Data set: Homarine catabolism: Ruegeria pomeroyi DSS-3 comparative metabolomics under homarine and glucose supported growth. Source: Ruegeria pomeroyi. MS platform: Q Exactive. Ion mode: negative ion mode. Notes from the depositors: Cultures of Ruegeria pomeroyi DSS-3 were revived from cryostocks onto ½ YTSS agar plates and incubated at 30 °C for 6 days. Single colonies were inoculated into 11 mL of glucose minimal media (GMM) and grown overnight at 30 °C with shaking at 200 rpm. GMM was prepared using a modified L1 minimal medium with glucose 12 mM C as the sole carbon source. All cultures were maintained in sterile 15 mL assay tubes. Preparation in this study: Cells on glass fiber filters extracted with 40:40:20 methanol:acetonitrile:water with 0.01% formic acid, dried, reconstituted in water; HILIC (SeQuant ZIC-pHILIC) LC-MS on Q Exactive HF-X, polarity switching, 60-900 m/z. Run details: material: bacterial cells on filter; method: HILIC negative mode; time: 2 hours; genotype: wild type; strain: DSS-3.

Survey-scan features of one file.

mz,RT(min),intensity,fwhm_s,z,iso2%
119.0239,3.40,4.3e4,18,-,-
196.9028,3.40,3.4e4,15,-,-
84.0272,3.42,6.1e4,32,-,-
169.0690,3.44,1.4e5,21,-,-
160.9717,3.44,8.3e4,16,-,-
61.0061,3.44,6.7e4,60,-,-
123.0189,3.44,4.6e4,13,-,-
112.9704,3.44,4.2e4,6,-,-
185.0030,3.44,3.5e4,9,-,-
250.1449,3.44,3.4e4,28,-,-
188.0021,3.45,3.9e4,15,-,-
71.0126,3.45,3.7e4,35,-,-
141.0738,3.45,3.3e4,7,-,-
206.1626,3.47,4.3e4,13,-,-
120.0556,3.50,4.2e5,5,-,-
121.0508,3.50,3.5e5,5,-,-
130.0400,3.50,3.2e5,5,-,-
136.0506,3.50,2.7e5,5,-,-
131.0353,3.50,2.6e5,5,-,-
133.0510,3.50,2.6e5,5,-,-
118.0399,3.50,2.6e5,5,-,-
157.0511,3.50,2.1e5,5,-,-
148.0507,3.50,2.0e5,5,-,-
147.0667,3.50,1.9e5,7,-,-
135.0666,3.50,1.8e5,4,-,-
146.0715,3.50,1.4e5,6,-,-
162.0776,3.50,1.3e5,6,-,-
162.0665,3.50,1.2e5,5,-,-
90.0085,3.50,1.2e5,6,-,-
108.0191,3.50,1.1e5,5,-,-
149.0459,3.50,1.1e5,5,-,-
134.0713,3.50,1.0e5,6,-,-
123.0664,3.50,9.5e4,11,-,-
122.0236,3.50,8.3e4,41,-,-
210.0781,3.50,8.1e4,11,-,-
89.0133,3.50,7.8e4,16,-,-
135.0553,3.50,7.3e4,9,-,-
174.0776,3.50,6.9e4,4,-,-
165.0773,3.50,6.6e4,4,-,-
133.0397,3.50,6.3e4,7,-,-
160.0507,3.50,6.1e4,6,-,-
185.0824,3.50,5.6e4,10,-,-
191.0932,3.50,5.3e4,6,-,-
158.0462,3.50,4.5e4,12,-,-
95.9830,3.50,4.3e4,11,-,-
171.1018,3.50,4.2e4,7,-,-
171.0669,3.52,2.5e5,5,-,-
110.0348,3.52,2.5e5,5,-,-
159.0668,3.52,2.4e5,5,-,-
122.0349,3.52,1.9e5,6,-,-
186.0779,3.52,1.8e5,6,-,-
138.0663,3.52,1.5e5,5,-,-
93.0082,3.52,1.4e5,5,-,-
108.0555,3.52,1.4e5,5,-,-
172.0621,3.52,1.2e5,5,-,-
161.0824,3.52,9.4e4,7,-,-
116.0243,3.52,9.3e4,4,-,-
187.0617,3.52,8.6e4,8,-,-
127.0502,3.52,7.6e4,5,-,-
202.0729,3.52,6.3e4,5,-,-
164.0457,3.52,5.8e4,14,-,-
200.0936,3.52,5.7e4,18,-,-
190.0727,3.52,5.5e4,29,-,-
148.0618,3.52,5.0e4,11,-,-
72.9919,3.52,4.8e4,8,-,-
85.0395,3.52,4.0e4,10,-,-
126.9039,3.52,3.9e4,28,-,-
129.0547,3.52,3.8e4,13,-,-
94.0286,3.53,5.0e4,64,-,-
84.9499,3.55,3.0e5,15,-,-
233.9239,3.55,7.9e4,39,-,-
135.9699,3.56,3.4e4,19,-,-
473.2826,3.58,1.3e5,120,-,-
61.9980,3.58,1.1e5,227,-,-
128.0090,3.58,4.6e4,37,-,-
332.8842,3.58,4.2e4,36,-,-
206.0462,3.58,3.3e4,15,-,-
192.9107,3.59,5.0e4,52,-,-
339.2001,3.59,4.2e4,9,-,-
157.0114,3.59,3.6e4,11,-,-
115.0389,3.61,1.6e5,31,-,-
72.9918,3.61,6.4e4,29,-,-
286.9121,3.61,4.1e4,19,-,-
78.9176,3.61,4.0e4,25,-,-
168.9986,3.63,1.8e5,17,-,-
61.0045,3.63,6.3e4,45,-,-
234.9213,3.63,5.7e4,70,-,-
155.0011,3.63,5.3e4,15,-,-
150.0551,3.63,4.3e4,9,-,-
235.1211,3.64,1.8e5,270,-,-
150.9879,3.64,7.0e4,21,-,-
157.0861,3.64,3.8e4,12,-,-
164.0344,3.66,5.4e4,26,-,-
152.0456,3.66,5.0e4,10,-,-
61.0259,3.67,7.2e4,52,-,-
146.0237,3.67,3.5e4,18,-,-
168.0658,3.69,1.3e5,14,-,-
61.0013,3.69,1.2e5,7,-,-
140.0094,3.69,6.5e4,19,-,-
474.2860,3.69,4.1e4,22,-,-
121.0508,3.71,3.7e5,6,-,-
68.0129,3.71,3.3e5,7,-,-
124.0505,3.71,2.1e5,6,-,-
138.0662,3.71,1.8e5,6,-,-
135.0665,3.71,1.4e5,5,-,-
134.0713,3.71,1.4e5,7,-,-
170.9960,3.71,8.4e4,15,-,-
194.0754,3.71,8.1e4,30,-,-
164.0456,3.71,7.4e4,6,-,-
311.9017,3.71,7.3e4,35,-,-
140.0455,3.71,5.9e4,5,-,-
87.0188,3.71,5.4e4,23,-,-
116.0341,3.71,4.3e4,10,-,-
117.0909,3.71,4.0e4,10,-,-
210.0779,3.71,3.9e4,7,-,-
99.0551,3.71,3.7e4,8,-,-
145.0510,3.72,3.9e5,6,-,-
136.0505,3.72,3.0e5,6,-,-
107.0432,3.72,2.9e5,7,-,-
133.0509,3.72,2.8e5,6,-,-
110.0348,3.72,2.6e5,7,-,-
163.0616,3.72,2.5e5,6,-,-
134.0349,3.72,2.2e5,9,-,-
148.0507,3.72,2.1e5,7,-,-
147.0666,3.72,2.1e5,6,-,-
118.0399,3.72,2.0e5,11,-,-
122.0348,3.72,1.9e5,7,-,-
66.0085,3.72,1.8e5,6,-,-
107.0239,3.72,1.7e5,7,-,-
108.0555,3.72,1.6e5,6,-,-
108.0191,3.72,1.4e5,8,-,-
97.0395,3.72,1.2e5,6,-,-
173.0824,3.72,1.2e5,6,-,-
162.0664,3.72,1.2e5,6,-,-
67.0289,3.72,1.2e5,7,-,-
87.0075,3.72,1.2e5,35,-,-
177.0773,3.72,1.1e5,5,-,-
125.0345,3.72,9.7e4,7,-,-
69.0081,3.72,9.0e4,11,-,-
84.0191,3.72,8.3e4,6,-,-
76.9868,3.72,7.6e4,8,-,-
123.0665,3.72,6.8e4,7,-,-
190.0728,3.72,6.1e4,13,-,-
148.0618,3.72,5.6e4,5,-,-
173.0459,3.72,5.6e4,11,-,-
98.0348,3.72,5.2e4,15,-,-
127.0501,3.72,5.0e4,6,-,-
135.0302,3.72,4.9e4,11,-,-
151.0616,3.72,4.9e4,5,-,-
216.0885,3.72,4.8e4,9,-,-
85.0395,3.72,4.4e4,9,-,-
200.0936,3.72,4.1e4,7,-,-
135.0553,3.72,4.1e4,11,-,-
241.2171,3.74,4.7e4,7,-,-
214.0813,3.75,8.9e4,14,-,-
114.9350,3.75,4.4e4,24,-,-
196.9027,3.77,3.5e4,11,-,-
164.0014,3.77,3.3e4,11,-,-
115.0057,3.82,5.2e4,35,-,-
174.9612,3.82,4.3e4,21,-,-
118.9258,3.82,3.3e4,10,-,-
248.9732,3.83,1.3e5,149,-,-
119.0239,3.83,3.3e4,5,-,-
163.0755,3.85,1.0e5,10,-,-
325.1843,3.85,6.2e4,139,-,-
227.3053,3.85,4.9e4,9,-,-
61.0075,3.85,4.9e4,7,-,-
173.9567,3.87,2.5e5,117,-,-
61.0162,3.87,2.2e5,6,-,-
370.8688,3.87,7.4e4,60,-,-
61.0205,3.87,5.1e4,27,-,-
136.9357,3.87,3.6e4,27,-,-
100.0029,3.87,3.3e4,18,-,-
174.9539,3.88,1.8e5,119,-,-
211.0971,3.88,4.9e4,6,-,-
293.8911,3.88,4.5e4,23,-,-
61.0007,3.90,2.7e5,54,-,-
192.0521,3.90,4.0e4,11,-,-
135.9699,3.90,3.9e4,14,-,-
206.1626,3.91,4.6e4,26,-,-
165.0188,3.93,6.5e4,14,-,-
414.8760,3.93,3.4e4,7,-,-
156.9432,3.95,7.1e4,52,-,-
133.0590,3.95,5.4e4,30,-,-
258.9211,3.95,5.3e4,53,-,-
160.0508,3.95,5.0e4,18,-,-
72.0078,3.95,4.7e4,23,-,-
115.0025,3.95,4.3e4,12,-,-
139.0503,3.95,4.1e4,18,-,-
61.0169,3.96,2.7e5,8,-,-
292.8915,3.96,1.9e5,63,-,-
155.9460,3.96,1.0e5,80,-,-
63.9994,3.96,7.6e4,258,-,-
227.3081,3.96,5.3e4,36,-,-
84.0272,3.98,5.7e4,28,-,-
78.9176,3.98,4.2e4,16,-,-
137.0458,3.98,3.5e4,14,-,-
238.1276,3.99,6.9e4,32,-,-
248.0799,3.99,6.1e4,11,-,-
286.9120,3.99,5.1e4,15,-,-
310.9021,4.01,2.8e5,40,-,-
111.0188,4.01,1.3e5,16,-,-
101.0232,4.03,1.9e5,36,-,-
208.9341,4.03,7.2e4,13,-,-
134.9720,4.03,5.0e4,119,-,-
174.9612,4.03,5.0e4,17,-,-
185.0028,4.03,4.1e4,16,-,-
312.8990,4.04,5.4e4,31,-,-
61.0174,4.06,1.5e5,3,-,-
113.0314,4.06,3.9e4,11,-,-
126.0298,4.06,3.4e4,10,-,-
146.0238,4.08,4.7e4,8,-,-
132.0192,4.08,4.1e4,23,-,-
156.9956,4.08,4.1e4,16,-,-
115.0502,4.08,3.4e4,13,-,-
227.3028,4.09,4.5e4,14,-,-
110.0348,4.11,2.8e5,8,-,-
66.0085,4.11,2.4e5,3,-,-
122.0348,4.11,2.3e5,6,-,-
173.0824,4.11,1.4e5,8,-,-
134.0714,4.11,1.4e5,7,-,-
146.0714,4.11,1.3e5,15,-,-
149.0459,4.11,1.2e5,8,-,-
175.0617,4.11,1.2e5,8,-,-
161.0825,4.11,9.1e4,8,-,-
190.0728,4.11,8.7e4,6,-,-
160.0619,4.11,8.2e4,7,-,-
187.0617,4.11,6.7e4,14,-,-
98.0347,4.11,6.6e4,9,-,-
165.0773,4.11,6.0e4,33,-,-
151.0616,4.11,5.9e4,8,-,-
89.0132,4.11,5.8e4,12,-,-
160.0508,4.11,5.6e4,7,-,-
164.0821,4.11,5.5e4,15,-,-
191.0932,4.11,5.2e4,16,-,-
119.0239,4.11,4.8e4,15,-,-
228.0889,4.11,4.0e4,8,-,-
95.9835,4.11,3.8e4,9,-,-
121.0508,4.13,3.6e5,6,-,-
130.0400,4.13,3.5e5,5,-,-
105.0446,4.13,3.3e5,11,-,-
136.0506,4.13,3.0e5,7,-,-
133.0509,4.13,2.7e5,6,-,-
163.0617,4.13,2.5e5,4,-,-
123.0552,4.13,2.5e5,10,-,-
131.0352,4.13,2.4e5,5,-,-
148.0506,4.13,2.4e5,10,-,-
171.0668,4.13,2.3e5,5,-,-
147.0666,4.13,2.2e5,4,-,-
157.0510,4.13,2.2e5,16,-,-
186.0778,4.13,2.1e5,4,-,-
159.0668,4.13,2.1e5,4,-,-
111.0552,4.13,2.0e5,8,-,-
95.0238,4.13,1.6e5,7,-,-
144.0557,4.13,1.4e5,9,-,-
96.0554,4.13,1.3e5,11,-,-
172.0621,4.13,1.3e5,7,-,-
93.0082,4.13,1.3e5,6,-,-
121.0396,4.13,1.0e5,10,-,-
116.0242,4.13,9.0e4,29,-,-
225.0891,4.13,8.9e4,9,-,-
135.0554,4.13,8.7e4,8,-,-
185.0825,4.13,7.4e4,11,-,-
123.0665,4.13,7.4e4,9,-,-
161.0458,4.13,7.2e4,6,-,-
158.0464,4.13,7.2e4,9,-,-
146.0350,4.13,7.0e4,20,-,-
133.0397,4.13,6.9e4,8,-,-
184.0621,4.13,6.8e4,10,-,-
173.0459,4.13,6.5e4,17,-,-
148.0620,4.13,5.8e4,12,-,-
188.0927,4.13,5.6e4,8,-,-
138.0299,4.13,5.6e4,12,-,-
110.0429,4.13,5.6e4,9,-,-
135.0301,4.13,5.4e4,6,-,-
204.0885,4.13,4.8e4,12,-,-
156.0558,4.13,4.8e4,19,-,-
122.0712,4.13,4.4e4,6,-,-
123.9009,4.13,3.9e4,11,-,-
213.0736,4.14,8.4e4,6,-,-
366.0352,4.14,4.5e4,11,-,-
61.0078,4.14,4.2e4,18,-,-
129.0182,4.16,5.1e4,37,-,-
110.0236,4.16,3.3e4,8,-,-
315.9276,4.22,4.1e4,7,-,-
171.1018,4.22,3.9e4,12,-,-
120.0191,4.25,4.2e4,12,-,-
391.9082,4.27,7.6e4,11,-,-
87.0439,4.29,1.5e5,241,-,-
257.9354,4.29,5.8e4,22,-,-
61.0100,4.29,4.1e4,29,-,-
130.0400,4.32,2.8e5,5,-,-
156.0557,4.32,6.2e4,25,-,-
129.0547,4.32,3.4e4,10,-,-
177.0774,4.33,1.3e5,16,-,-
90.0085,4.33,1.1e5,23,-,-
189.0775,4.33,1.1e5,38,-,-
116.0242,4.33,8.7e4,10,-,-
123.0665,4.33,8.5e4,8,-,-
133.0590,4.33,6.3e4,26,-,-
184.0621,4.33,6.1e4,23,-,-
160.0620,4.33,5.2e4,25,-,-
183.0668,4.33,5.1e4,33,-,-
135.0302,4.33,5.0e4,11,-,-
155.0353,4.33,4.8e4,10,-,-
138.0298,4.33,4.1e4,8,-,-
166.0149,4.33,3.9e4,10,-,-
123.4156,4.35,3.6e4,15,-,-
152.0456,4.35,3.5e4,8,-,-
61.0006,4.37,2.8e5,122,-,-
206.1627,4.37,4.5e4,10,-,-
95.0238,4.38,1.7e5,6,-,-
61.0045,4.38,7.4e4,6,-,-
190.0728,4.38,6.9e4,19,-,-
200.0937,4.38,6.9e4,35,-,-
273.0763,4.38,6.4e4,17,-,-
210.0781,4.38,6.0e4,31,-,-
108.0384,4.38,4.3e4,20,-,-
146.9650,4.41,3.1e5,22,-,-
126.9039,4.41,1.6e5,21,-,-
315.9277,4.41,5.1e4,19,-,-
63.9913,4.43,2.0e5,20,-,-
147.9620,4.43,7.6e4,21,-,-
148.0618,4.43,5.8e4,12,-,-
127.0502,4.43,4.5e4,36,-,-
191.0933,4.43,4.1e4,10,-,-
313.9310,4.44,3.3e5,33,-,-
314.9295,4.44,1.0e5,24,-,-
61.0367,4.44,4.7e4,4,-,-
135.0965,4.46,1.1e5,35,-,-
98.0348,4.46,6.7e4,16,-,-
158.0715,4.46,4.6e4,12,-,-
61.0166,4.48,3.7e5,4,-,-
198.0780,4.48,1.2e5,14,-,-
236.9512,4.48,7.8e4,26,-,-
237.9503,4.48,5.6e4,29,-,-
261.0962,4.49,2.1e5,37,-,-
178.0804,4.49,1.2e5,37,-,-
115.0057,4.49,4.8e4,54,-,-
156.9955,4.49,3.8e4,13,-,-
61.0167,4.51,3.1e5,14,-,-
227.2987,4.51,6.5e4,53,-,-
216.0885,4.51,6.1e4,21,-,-
164.0456,4.51,5.2e4,24,-,-
89.0132,4.51,5.0e4,38,-,-
123.0189,4.52,5.8e4,16,-,-
152.0456,4.52,5.3e4,38,-,-
123.3705,4.52,4.2e4,18,-,-
180.0896,4.54,1.2e5,21,-,-
207.0657,4.55,6.3e4,25,-,-
78.9730,4.55,3.7e4,28,-,-
119.0603,4.57,8.1e4,23,-,-
160.0507,4.57,5.2e4,25,-,-
140.0454,4.57,4.5e4,34,-,-
121.0031,4.59,3.3e4,8,-,-
149.0759,4.60,5.1e4,17,-,-
76.0109,4.62,4.7e4,40,-,-
139.0502,4.62,4.1e4,8,-,-
180.0935,4.63,2.1e5,37,-,-
119.0239,4.63,6.2e4,21,-,-
133.0397,4.63,5.5e4,18,-,-
115.0025,4.66,3.6e4,7,-,-
61.0044,4.68,6.5e4,16,-,-
156.9956,4.68,4.0e4,21,-,-
150.0299,4.68,3.5e4,13,-,-
61.0358,4.70,8.7e4,40,-,-
164.0344,4.70,4.3e4,18,-,-
108.9950,4.71,1.0e5,174,-,-
329.0852,4.71,7.6e4,33,-,-
105.0446,4.73,2.5e5,18,-,-
164.0647,4.73,1.1e5,44,-,-
148.0618,4.73,5.3e4,11,-,-
61.0101,4.76,4.8e4,7,-,-
118.0036,4.77,3.8e4,15,-,-
98.0347,4.79,6.0e4,42,-,-
288.0715,4.79,4.4e4,18,-,-
110.0429,4.79,4.2e4,14,-,-
61.0044,4.79,3.9e4,7,-,-
126.0298,4.79,3.8e4,18,-,-
266.0894,4.82,1.4e5,23,-,-
404.0335,4.82,7.3e4,27,-,-
159.0765,4.82,3.8e4,8,-,-
220.9974,4.82,3.7e4,7,-,-
164.0821,4.84,5.3e4,13,-,-
216.0886,4.84,5.1e4,24,-,-
228.0887,4.84,5.1e4,25,-,-
214.0810,4.85,1.0e5,11,-,-
61.0266,4.85,4.5e4,23,-,-
117.9275,4.87,9.7e4,32,-,-
61.0257,4.87,4.7e4,6,-,-
135.0302,4.88,5.9e4,32,-,-
123.9009,4.88,4.3e4,17,-,-
312.0951,4.91,5.5e4,17,-,-
61.0207,4.91,3.9e4,9,-,-
89.0231,4.93,1.3e5,69,-,-
61.1150,4.94,1.6e5,55,-,-
61.0128,4.94,4.4e4,7,-,-
135.0432,4.96,5.6e4,31,-,-
227.2013,4.98,1.0e5,182,-,-
139.0502,4.98,4.0e4,9,-,-
